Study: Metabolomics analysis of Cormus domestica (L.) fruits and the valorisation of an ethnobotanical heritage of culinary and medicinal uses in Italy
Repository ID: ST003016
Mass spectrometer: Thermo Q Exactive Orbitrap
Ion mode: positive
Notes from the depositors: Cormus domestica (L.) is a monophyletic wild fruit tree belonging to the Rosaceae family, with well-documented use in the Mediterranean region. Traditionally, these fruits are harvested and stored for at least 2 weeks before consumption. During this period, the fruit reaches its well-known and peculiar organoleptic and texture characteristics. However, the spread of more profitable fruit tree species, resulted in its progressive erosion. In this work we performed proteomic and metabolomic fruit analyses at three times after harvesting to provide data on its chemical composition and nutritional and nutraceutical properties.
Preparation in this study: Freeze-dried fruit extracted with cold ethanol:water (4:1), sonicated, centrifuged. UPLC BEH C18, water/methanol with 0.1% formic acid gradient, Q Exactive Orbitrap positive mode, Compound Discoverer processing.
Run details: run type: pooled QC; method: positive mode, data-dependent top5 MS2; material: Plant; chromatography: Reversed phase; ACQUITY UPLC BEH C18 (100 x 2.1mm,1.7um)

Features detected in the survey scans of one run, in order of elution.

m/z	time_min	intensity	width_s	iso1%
334.222	6.44	9.3e5	4	-
265.141	6.44	8.1e5	12	-
329.193	6.44	7.4e5	7	-
183.138	6.44	6.5e5	9	-
323.146	6.45	3.1e6	4	-
293.136	6.45	3.1e6	7	19
339.141	6.45	2.6e6	6	14
249.146	6.45	1.2e6	4	-
293.172	6.45	1.0e6	14	-
334.186	6.45	8.6e5	5	-
362.217	6.45	6.1e5	9	-
331.172	6.45	5.6e5	3	-
399.198	6.47	5.4e6	4	-
301.162	6.47	3.8e6	9	13
211.094	6.47	2.6e6	5	-
215.164	6.47	2.2e6	4	-
453.172	6.47	1.4e6	3	-
609.230	6.47	1.4e6	3	-
203.127	6.47	1.1e6	5	-
283.154	6.47	9.1e5	9	-
287.102	6.47	8.3e5	4	-
215.128	6.47	8.3e5	6	-
189.112	6.47	7.6e5	5	-
163.111	6.47	7.0e5	5	-
540.872	6.48	3.1e6	4	79
249.109	6.48	2.8e6	6	15
441.173	6.48	2.1e6	4	-
181.122	6.48	1.9e6	5	-
385.183	6.48	1.2e6	15	-
297.167	6.48	1.2e6	7	-
387.198	6.48	9.1e5	7	-
291.156	6.48	6.7e5	10	-
165.088	6.48	6.7e5	4	-
179.143	6.48	5.8e5	5	-
417.173	6.49	6.5e6	3	18
464.334	6.49	6.1e6	3	56
227.127	6.49	4.9e6	6	14
153.127	6.49	4.6e6	5	11
395.191	6.49	3.4e6	3	-
377.180	6.49	1.7e6	3	-
412.217	6.49	1.6e6	3	-
197.114	6.49	1.2e6	4	-
359.169	6.49	1.1e6	3	-
231.049	6.49	8.7e5	5	-
443.189	6.49	5.5e5	5	-
327.141	6.51	1.8e6	5	-
143.034	6.51	1.2e6	14	-
283.188	6.51	1.2e6	5	-
353.193	6.51	9.7e5	7	-
365.157	6.51	6.0e5	14	-
137.059	6.51	5.5e5	37	-
85.028	6.52	3.7e6	101	-
163.987	6.52	1.4e6	86	-
403.230	6.52	1.1e6	4	-
175.976	6.52	1.1e6	63	-
150.015	6.52	7.8e5	63	-
129.052	6.53	3.7e6	15	-
173.985	6.53	1.7e6	7	-
457.240	6.53	6.8e5	6	-
159.080	6.55	2.3e6	3	-
401.214	6.55	1.4e6	4	-
90.976	6.55	1.3e6	16	-
297.196	6.55	9.9e5	3	-
330.227	6.55	9.5e5	8	-
313.162	6.55	8.4e5	6	-
439.230	6.55	5.4e5	13	-
295.151	6.56	4.0e6	4	-
307.151	6.56	2.6e6	5	15
381.188	6.56	1.7e6	9	14
318.191	6.56	1.7e6	3	-
346.222	6.56	1.4e6	4	-
267.159	6.56	1.3e6	5	-
302.196	6.56	1.2e6	6	-
267.120	6.56	9.6e5	11	-
367.172	6.56	9.4e5	14	-
383.204	6.56	7.6e5	13	-
353.157	6.56	5.7e5	13	-
443.225	6.56	5.5e5	13	-
357.188	6.56	5.4e5	15	-
200.201	6.56	5.3e5	4	-
257.053	6.57	5.2e6	4	15
247.062	6.57	3.5e6	4	-
576.409	6.57	3.1e6	3	-
241.203	6.57	2.7e6	3	-
213.146	6.57	2.3e6	2	-
278.081	6.57	2.3e6	4	-
247.139	6.57	2.3e6	4	-
215.112	6.57	1.7e6	3	-
393.192	6.57	1.1e6	3	-
287.083	6.57	7.0e5	3	-
233.123	6.57	5.5e5	3	-
249.101	6.59	2.9e6	3	-
254.057	6.59	2.5e6	4	-
147.138	6.59	2.1e6	3	-
83.085	6.59	1.8e6	4	-
256.054	6.59	1.1e6	3	-
70.073	6.59	9.3e5	3	-
317.113	6.59	8.6e5	4	-
144.138	6.59	7.5e5	8	-
285.169	6.59	5.8e5	35	-
809.621	6.60	4.5e6	3	50
452.776	6.60	2.2e6	5	-
439.269	6.60	1.5e6	3	-
431.783	6.60	1.1e6	3	-
201.148	6.60	9.1e5	8	-
436.217	6.61	6.5e6	4	20
423.760	6.61	6.4e6	3	48
428.756	6.61	5.8e6	3	69
424.761	6.61	5.2e6	3	52
429.755	6.61	4.6e6	3	36
423.256	6.61	3.2e6	3	-
90.506	6.61	3.0e6	5	-
99.199	6.61	2.9e6	3	-
90.508	6.61	2.7e6	4	-
419.329	6.61	2.2e6	4	55
88.063	6.61	2.1e6	3	-
88.065	6.61	2.0e6	3	-
830.550	6.61	2.0e6	3	47
427.257	6.61	1.9e6	3	-
430.322	6.61	1.6e6	5	64
439.772	6.61	1.4e6	3	-
90.619	6.61	1.3e6	4	-
360.289	6.61	1.2e6	3	-
90.617	6.61	1.2e6	4	-
99.324	6.61	1.1e6	3	-
426.771	6.61	1.1e6	4	-
419.189	6.61	8.8e5	3	-
882.564	6.61	8.0e5	3	-
417.772	6.61	8.0e5	3	-
446.258	6.61	7.1e5	3	-
837.653	6.63	2.1e6	6	63
449.768	6.63	1.9e6	4	-
209.153	6.64	4.1e6	4	-
575.432	6.64	4.1e6	3	67
299.110	6.64	3.0e6	3	-
231.135	6.64	2.0e6	4	-
191.143	6.64	1.7e6	4	-
403.230	6.64	1.2e6	4	-
381.248	6.64	1.1e6	4	-
384.292	6.64	1.0e6	3	-
586.423	6.64	1.0e6	3	-
141.127	6.64	8.9e5	6	-
301.162	6.66	4.9e6	4	-
353.145	6.66	2.0e6	4	-
340.259	6.66	8.4e5	4	-
279.120	6.66	8.3e5	5	-
509.885	6.67	4.5e6	3	61
520.876	6.67	3.9e6	3	69
295.188	6.67	1.8e6	3	-
355.172	6.67	1.8e6	4	-
269.136	6.67	1.7e6	5	-
211.130	6.67	1.2e6	3	-
211.093	6.67	1.0e6	12	-
165.091	6.67	1.0e6	5	-
237.185	6.67	8.8e5	3	-
395.793	6.67	6.5e5	6	-
207.135	6.68	4.2e6	3	-
253.141	6.68	3.3e6	4	-
185.153	6.68	2.0e6	4	-
167.143	6.68	1.9e6	4	-
213.148	6.68	1.6e6	4	-
263.125	6.68	1.2e6	5	-
237.109	6.68	1.2e6	5	-
327.178	6.68	1.0e6	10	-
276.217	6.68	8.2e5	3	-
469.276	6.68	7.0e5	3	-
367.172	6.71	9.4e5	11	-
194.117	6.71	5.4e5	11	-
443.225	6.71	5.4e5	9	-
373.146	6.72	5.0e6	4	-
368.191	6.72	3.8e6	3	-
323.146	6.72	2.7e6	7	17
293.136	6.72	2.5e6	6	15
231.050	6.72	1.8e6	4	-
339.141	6.72	1.4e6	3	-
325.162	6.72	1.2e6	7	-
140.068	6.72	1.0e6	9	-
346.222	6.72	1.0e6	4	-
316.212	6.72	8.9e5	5	-
397.183	6.72	7.6e5	9	-
309.227	6.72	7.4e5	8	-
362.217	6.72	5.5e5	3	-
327.141	6.74	5.3e6	6	16
331.209	6.74	2.0e6	8	-
381.188	6.74	1.7e6	11	24
197.114	6.74	1.5e6	7	-
350.217	6.74	1.2e6	6	-
321.167	6.74	9.0e5	11	-
322.186	6.74	6.6e5	7	-
127.075	6.74	6.5e5	11	-
279.156	6.75	2.4e6	5	-
351.177	6.75	9.6e5	10	-
343.115	6.75	6.9e5	4	-
311.146	6.76	2.1e6	6	-
167.143	6.78	2.8e6	4	-
185.153	6.78	2.8e6	4	-
631.974	6.78	1.6e6	3	82
642.965	6.78	1.4e6	3	-
653.956	6.78	1.4e6	3	70
289.141	6.78	6.3e5	4	-
